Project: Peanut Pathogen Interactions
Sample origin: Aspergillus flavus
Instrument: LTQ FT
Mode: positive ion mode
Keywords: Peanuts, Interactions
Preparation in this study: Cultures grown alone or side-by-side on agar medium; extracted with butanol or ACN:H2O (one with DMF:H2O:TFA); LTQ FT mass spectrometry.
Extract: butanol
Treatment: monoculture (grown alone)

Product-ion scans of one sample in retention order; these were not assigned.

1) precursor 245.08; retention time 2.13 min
# Dominant
202.02, 228.16
# Major
227.23
# Minor
85.92, 185.06, 199.32, 201.00, 208.60, 218.08, 236.28

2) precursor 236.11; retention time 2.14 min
# Dominant
218.06
# Major
207.23, 208.11
# Minor
144.15, 167.07, 168.22, 179.26, 180.11, 190.18, 192.04

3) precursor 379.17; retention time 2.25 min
# Dominant
183.93, 361.10
# Major
201.90, 295.20, 304.14, 337.06, 347.18, 360.23
# Minor
196.12, 294.18

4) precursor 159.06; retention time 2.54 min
# Dominant
98.89
# Major
116.98
# Minor
56.80
# Trace
102.86

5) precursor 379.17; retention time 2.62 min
# Dominant
183.93, 361.12
# Major
201.86, 295.22, 304.15, 337.05, 360.22
# Minor
196.07, 294.13, 347.17

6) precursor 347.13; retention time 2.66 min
# Dominant
329.08
# Major
185.00
# Minor
224.95, 239.02, 328.34
# Trace
237.09, 287.15, 303.18, 311.07, 318.21

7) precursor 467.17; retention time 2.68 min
# Dominant
449.20
# Major
245.08, 325.14, 450.17
# Minor
381.18, 393.24, 423.22, 435.31
# Trace
326.13, 421.12

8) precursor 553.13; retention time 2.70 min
# Dominant
408.04, 526.23
# Major
495.22, 507.21, 509.20, 535.21, 536.16
# Minor
508.30, 525.14, 537.29

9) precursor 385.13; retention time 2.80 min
# Dominant
367.21
# Major
194.07, 262.96, 276.95, 287.10, 362.57, 366.55
# Minor
293.74, 341.10, 368.14

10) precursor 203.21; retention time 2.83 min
# Dominant
184.89
# Minor
85.95, 132.02, 156.90
# Trace
142.94, 158.09, 170.87, 174.92, 193.67, 202.98

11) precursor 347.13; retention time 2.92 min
# Dominant
329.09
# Major
184.92
# Minor
225.01, 239.07, 328.40
# Trace
287.15, 301.16, 311.13, 318.18, 319.22

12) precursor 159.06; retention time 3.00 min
# Dominant
98.91
# Major
116.94
# Minor
56.79, 102.87

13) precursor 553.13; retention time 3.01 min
# Dominant
526.27
# Major
408.11, 409.08, 495.20, 507.29, 509.34, 535.19, 536.18, 537.22
# Minor
525.21

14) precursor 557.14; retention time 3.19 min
# Dominant
375.08, 539.22
# Major
451.12, 513.26, 540.21
# Minor
277.13, 369.25, 385.29, 387.20, 525.17

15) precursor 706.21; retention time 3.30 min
# Dominant
585.40
# Major
563.21, 586.41
# Minor
463.30, 503.19, 547.27, 647.31, 661.26, 687.28, 688.32

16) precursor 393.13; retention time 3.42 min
# Dominant
374.42, 375.18
# Major
262.12
# Minor
236.07, 250.12, 251.15, 264.13, 281.16, 349.12, 357.18

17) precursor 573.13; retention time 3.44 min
# Dominant
409.06
# Major
408.08, 554.15
# Minor
453.31, 555.20
# Trace
544.20

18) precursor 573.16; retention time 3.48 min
# Dominant
409.07, 453.33
# Major
408.02, 544.24, 554.19, 555.16
# Minor
410.22, 451.07, 493.37, 528.32

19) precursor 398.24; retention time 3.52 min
# Dominant
380.08
# Minor
266.14, 315.22, 352.07, 354.18, 381.15, 383.24, 398.00
# Trace
210.07, 382.17

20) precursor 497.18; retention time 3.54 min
# Dominant
478.51, 479.30
# Major
317.02, 480.20
# Minor
381.14, 437.18, 451.14, 453.30
# Trace
355.16, 425.90

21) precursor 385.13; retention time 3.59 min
# Dominant
367.14
# Major
194.00, 263.02, 277.02, 287.12, 362.61, 366.45, 368.07
# Minor
324.90, 338.99

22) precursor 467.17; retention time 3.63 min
# Dominant
449.19
# Major
245.10, 450.20
# Minor
325.17, 381.19, 421.18, 423.20, 435.22
# Trace
422.14, 451.17

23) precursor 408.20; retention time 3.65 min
# Dominant
211.94
# Major
212.97
# Minor
167.96, 351.04, 352.05, 364.08, 390.16
# Trace
229.81, 363.13, 389.20

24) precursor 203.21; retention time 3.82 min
# Dominant
184.93
# Minor
85.97, 131.97, 157.04
# Trace
115.98, 142.88, 171.11, 174.84, 193.52, 202.97

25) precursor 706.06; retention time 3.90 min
# Dominant
585.42
# Major
563.18, 687.24
# Minor
463.26, 503.18, 517.36, 547.25, 586.44, 647.24, 663.35

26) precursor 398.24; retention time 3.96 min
# Dominant
380.15
# Minor
210.02, 266.13, 352.08, 354.20, 381.16, 383.22
# Trace
315.12, 382.25, 398.07

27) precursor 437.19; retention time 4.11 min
# Dominant
303.09
# Major
419.17
# Minor
219.05, 363.19, 376.25, 391.19, 393.21, 407.11, 418.18
# Trace
405.19

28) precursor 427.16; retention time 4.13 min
# Dominant
409.13
# Major
381.06, 408.41
# Minor
318.97, 320.90, 367.13, 380.40, 383.08, 398.50, 399.17

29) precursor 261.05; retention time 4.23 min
# Dominant
243.05
# Major
216.97, 242.21
# Minor
146.95, 148.99, 201.00, 205.04, 215.09, 219.01, 244.04

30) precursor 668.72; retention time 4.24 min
# Dominant
635.32
# Major
507.33, 649.33, 650.33
# Minor
605.31, 621.25, 623.32, 636.33, 651.30, 658.75

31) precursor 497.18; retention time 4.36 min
# Dominant
478.51, 479.34
# Major
317.18, 480.22
# Minor
289.09, 300.15, 381.08, 453.12, 465.36, 469.24

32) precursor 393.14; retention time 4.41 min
# Dominant
375.12
# Major
262.12, 374.24
# Minor
236.15, 250.10, 251.12, 261.07, 314.93, 347.16, 349.15

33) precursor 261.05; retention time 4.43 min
# Dominant
243.04
# Major
200.99, 242.29
# Minor
128.99, 131.01, 148.98, 215.02, 217.09, 218.96, 244.06

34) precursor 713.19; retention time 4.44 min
# Dominant
680.45, 694.32
# Major
552.27, 650.39, 652.31, 668.41, 695.26
# Minor
638.37, 653.27, 685.29

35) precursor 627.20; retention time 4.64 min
# Dominant
582.20, 608.26, 609.22
# Major
438.15, 507.22, 569.29, 583.24, 591.36
# Minor
437.15, 617.38

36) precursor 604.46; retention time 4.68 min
# Dominant
415.16, 483.35
# Major
433.23
# Minor
375.19, 523.33, 558.26, 561.41, 585.30, 586.26, 587.25

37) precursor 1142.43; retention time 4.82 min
# Dominant
1095.93, 1123.43, 1124.50, 1142.62
# Major
913.48, 953.28, 969.63, 1083.91, 1097.53, 1098.39

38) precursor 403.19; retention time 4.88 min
# Dominant
386.16
# Major
360.11, 376.15, 385.25
# Minor
180.87, 220.94, 222.05, 284.27, 330.11, 387.21

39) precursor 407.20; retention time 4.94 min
# Dominant
211.96
# Minor
167.91, 213.04, 229.82, 351.05, 352.00, 364.08, 390.15
# Trace
363.12, 389.18

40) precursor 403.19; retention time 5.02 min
# Dominant
386.17
# Major
360.09, 385.25
# Minor
180.89, 220.87, 221.95, 284.23, 358.12, 376.17, 387.15

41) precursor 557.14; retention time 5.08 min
# Dominant
514.21
# Major
375.07, 540.20
# Minor
371.13, 376.09, 439.29, 499.16, 513.25, 539.22, 541.27

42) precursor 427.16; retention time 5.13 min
# Dominant
409.11
# Major
381.06, 408.45
# Minor
305.08, 319.06, 320.96, 367.04, 380.43, 383.09, 399.08

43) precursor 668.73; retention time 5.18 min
# Dominant
635.33, 650.33
# Major
507.28, 527.21, 636.42, 649.32, 651.26
# Minor
309.04, 621.30, 622.24

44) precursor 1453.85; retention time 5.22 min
# Dominant
1224.88, 1265.56, 1435.28
# Major
1321.42, 1322.26, 1381.96, 1410.13, 1424.28, 1425.96, 1453.89

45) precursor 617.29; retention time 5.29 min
# Dominant
497.31
# Major
598.20, 599.21
# Minor
495.27, 498.38, 537.45, 559.22, 571.38, 572.30, 588.29

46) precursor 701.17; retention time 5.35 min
# Dominant
419.19, 502.18, 503.15, 504.15
# Major
505.21, 682.32, 683.26
# Minor
501.22, 657.35, 668.45

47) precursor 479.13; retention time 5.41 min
# Dominant
337.22
# Minor
460.18, 461.17
# Trace
338.20, 376.19, 435.20, 447.30

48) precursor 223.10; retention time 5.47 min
# Dominant
176.87, 204.91
# Major
158.91, 185.36, 206.95
# Minor
162.91, 181.05, 186.87, 194.41, 195.14

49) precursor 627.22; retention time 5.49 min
# Dominant
608.23, 609.14
# Major
438.25, 507.19, 569.30, 582.27, 583.29, 591.27
# Minor
437.21, 539.24

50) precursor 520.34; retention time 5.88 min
# Dominant
433.24
# Major
417.23, 502.24
# Minor
183.94, 309.08, 476.12
# Trace
331.08, 332.22, 461.35, 503.24

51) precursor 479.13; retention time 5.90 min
# Dominant
337.25
# Minor
460.18, 461.18
# Trace
338.25, 376.19, 435.21, 447.29

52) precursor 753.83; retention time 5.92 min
# Dominant
565.30
# Major
695.33, 735.39
# Minor
551.24, 566.22, 583.20, 665.33, 679.26, 709.36, 721.25

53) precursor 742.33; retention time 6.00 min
# Dominant
723.33
# Major
553.28, 697.38, 709.36, 724.28
# Minor
459.18, 641.20, 653.34, 683.32, 698.35

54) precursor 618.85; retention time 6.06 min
# Dominant
498.34, 600.21
# Major
419.22, 455.07, 459.20, 477.16, 499.31, 538.35, 574.30, 601.31

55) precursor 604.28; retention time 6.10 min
# Dominant
415.17, 483.33
# Major
433.19, 585.20, 586.25
# Minor
484.35, 523.37, 558.25, 559.22, 561.30

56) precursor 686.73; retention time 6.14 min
# Dominant
628.28, 668.19, 669.26
# Major
642.31, 650.33
# Minor
544.15, 615.11, 640.20, 658.30, 677.24

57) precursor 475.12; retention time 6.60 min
# Dominant
456.17, 457.10
# Major
287.11, 309.01, 310.00
# Minor
305.12, 415.18, 430.14, 431.19, 439.18

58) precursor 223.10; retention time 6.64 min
# Dominant
176.99, 204.93
# Major
158.89, 207.01
# Minor
120.93, 162.97, 179.07, 186.91, 190.96, 195.03

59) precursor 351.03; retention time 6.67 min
# Dominant
228.08, 333.10
# Major
332.07
# Minor
210.03, 261.05, 278.10, 304.20, 305.16, 307.12, 323.12

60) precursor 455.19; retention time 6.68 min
# Dominant
436.21, 437.14
# Major
419.24
# Minor
332.99, 347.00, 380.14, 398.03, 399.09, 408.14, 409.04

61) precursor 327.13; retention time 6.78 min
# Dominant
213.03, 270.10
# Major
239.11, 309.09
# Minor
250.87, 252.09, 256.11, 257.06, 284.11, 296.13

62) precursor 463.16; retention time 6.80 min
# Dominant
384.99
# Major
446.16, 447.15
# Minor
282.13, 419.18, 421.14, 433.27
# Trace
379.10, 420.16, 432.22

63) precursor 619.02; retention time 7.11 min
# Dominant
498.36
# Major
455.08, 459.39, 499.34, 600.17, 601.17
# Minor
419.27, 481.25, 496.19, 574.23

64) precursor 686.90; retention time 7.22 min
# Dominant
668.27, 669.26
# Major
628.32, 642.27
# Minor
498.35, 640.31, 643.27, 650.41, 654.57, 659.30

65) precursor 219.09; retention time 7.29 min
# Dominant
158.92, 200.95
# Major
172.93, 174.99, 177.02
# Minor
119.95, 163.04, 175.97, 188.79, 191.01

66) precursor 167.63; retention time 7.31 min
# Dominant
94.84
# Major
122.97, 148.98
# Minor
121.03, 124.09, 138.88
# Trace
122.31, 139.91, 149.97

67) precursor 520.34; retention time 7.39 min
# Dominant
184.06, 433.39, 502.24
# Major
417.26
# Minor
503.20
# Trace
309.07, 331.05, 332.24, 461.30, 476.18

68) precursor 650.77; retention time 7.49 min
# Dominant
463.27
# Minor
335.07, 336.13, 481.26, 563.31, 632.29, 633.38
# Trace
411.16, 419.27, 607.31

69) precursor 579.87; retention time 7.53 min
# Dominant
419.29, 547.29, 561.14
# Major
437.21, 459.15, 517.20, 521.23, 533.23, 535.21, 562.20

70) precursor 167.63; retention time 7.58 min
# Dominant
94.93
# Major
122.94, 148.91
# Minor
120.92, 123.94, 138.84
# Trace
122.03, 139.98, 149.92

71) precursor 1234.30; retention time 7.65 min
# Dominant
1045.60, 1216.15
# Major
1046.57, 1073.43, 1140.35, 1145.60, 1163.51, 1189.58, 1192.04, 1215.19

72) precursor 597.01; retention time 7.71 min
# Dominant
510.22, 578.24
# Major
470.28, 533.24, 539.22, 550.18, 551.14, 552.27, 564.31, 579.20

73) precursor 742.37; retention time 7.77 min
# Dominant
723.36
# Major
459.22, 553.32, 697.37, 724.38
# Minor
552.38, 653.40, 683.41, 698.39, 709.31

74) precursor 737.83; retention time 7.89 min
# Dominant
719.29
# Major
549.29
# Minor
591.29, 649.34, 675.29, 679.40, 691.31, 693.21, 705.34, 720.29

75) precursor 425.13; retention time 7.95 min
# Dominant
407.14
# Major
242.99, 365.13, 406.18
# Minor
351.08, 378.19, 379.12, 380.13, 381.14, 393.22

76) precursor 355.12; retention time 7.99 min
# Dominant
340.04
# Major
266.96, 337.06
# Minor
284.85, 311.09, 322.01, 327.05, 336.10
# Trace
299.05, 310.24

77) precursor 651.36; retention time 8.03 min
# Dominant
463.21
# Minor
464.25, 481.35, 632.32, 633.27
# Trace
411.22, 419.20, 563.27, 607.28, 618.27

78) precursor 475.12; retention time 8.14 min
# Dominant
310.00, 456.20, 457.15
# Major
287.10, 309.01
# Minor
305.13, 311.04, 415.20, 430.17, 431.16

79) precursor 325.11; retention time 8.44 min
# Dominant
307.13
# Major
250.10
# Minor
251.13, 279.10, 297.09, 310.00
# Trace
269.03, 281.10, 287.26, 325.08

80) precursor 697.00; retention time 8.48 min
# Dominant
502.16
# Major
508.29, 678.32, 679.28
# Minor
507.26, 509.22, 542.23, 636.69, 637.39, 641.26

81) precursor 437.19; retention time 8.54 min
# Dominant
303.09
# Major
419.18
# Minor
219.08, 363.15, 376.22, 391.20, 393.27, 418.23, 420.25
# Trace
405.25

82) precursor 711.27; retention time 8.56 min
# Dominant
551.23, 651.30, 679.36, 692.31, 693.23
# Major
522.26, 591.26, 649.31, 653.38, 667.38

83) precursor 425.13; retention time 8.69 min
# Dominant
407.17
# Major
406.19
# Minor
242.95, 317.07, 365.23, 378.19, 379.09, 380.16, 381.07, 393.21

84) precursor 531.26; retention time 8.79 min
# Dominant
503.23
# Minor
411.33, 512.23, 513.22
# Trace
396.15, 412.22, 460.25, 486.33, 487.26, 489.34

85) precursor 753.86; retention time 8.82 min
# Dominant
565.26
# Major
735.28
# Minor
551.30, 566.24, 583.30, 679.44, 695.39, 709.37, 721.46, 753.49

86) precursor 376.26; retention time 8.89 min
# Dominant
293.18, 302.15
# Major
358.15
# Minor
209.08, 292.37
# Trace
275.23

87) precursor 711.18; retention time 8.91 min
# Dominant
551.28, 692.39, 693.37
# Major
522.24, 591.16, 636.41, 649.48, 651.31, 666.41, 679.41

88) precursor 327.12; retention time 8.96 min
# Dominant
213.01, 270.09
# Major
239.09, 309.09
# Minor
221.00, 252.12, 256.10, 257.04, 284.10, 296.12

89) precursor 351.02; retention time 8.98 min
# Dominant
228.07, 333.11
# Major
332.06
# Minor
210.12, 275.04, 278.13, 304.26, 305.21, 307.06, 323.14

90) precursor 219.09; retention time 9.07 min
# Dominant
158.97, 201.03
# Major
173.07, 175.08, 191.01
# Minor
119.99, 161.06, 176.03, 177.00, 188.96

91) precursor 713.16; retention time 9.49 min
# Dominant
680.37, 694.28
# Major
441.24, 641.27, 652.28, 654.37, 668.28, 685.23, 695.24
# Minor
552.39

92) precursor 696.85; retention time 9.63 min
# Dominant
508.27
# Major
502.20, 507.32
# Minor
509.27, 526.29, 652.25, 653.35, 678.21, 679.17, 696.48

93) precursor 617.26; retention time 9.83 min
# Dominant
497.38, 598.19
# Major
571.09, 572.23, 599.14
# Minor
475.14, 498.31, 573.19, 588.25, 600.17

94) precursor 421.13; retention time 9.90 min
# Dominant
321.10
# Minor
146.95, 341.04, 347.15, 375.14, 403.16
# Trace
202.98, 225.94, 377.11, 402.35

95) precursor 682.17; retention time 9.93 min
# Dominant
507.25
# Major
663.32
# Minor
508.32, 525.44, 597.26, 607.24, 635.27, 637.31, 649.33, 664.33

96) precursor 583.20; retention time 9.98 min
# Dominant
343.20, 564.26, 565.18
# Major
402.14, 463.21, 538.22, 539.21, 556.22, 566.24
# Minor
547.37

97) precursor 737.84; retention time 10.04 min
# Dominant
719.31
# Major
549.27
# Minor
548.33, 591.21, 649.30, 679.54, 693.36, 705.28, 720.30, 728.29
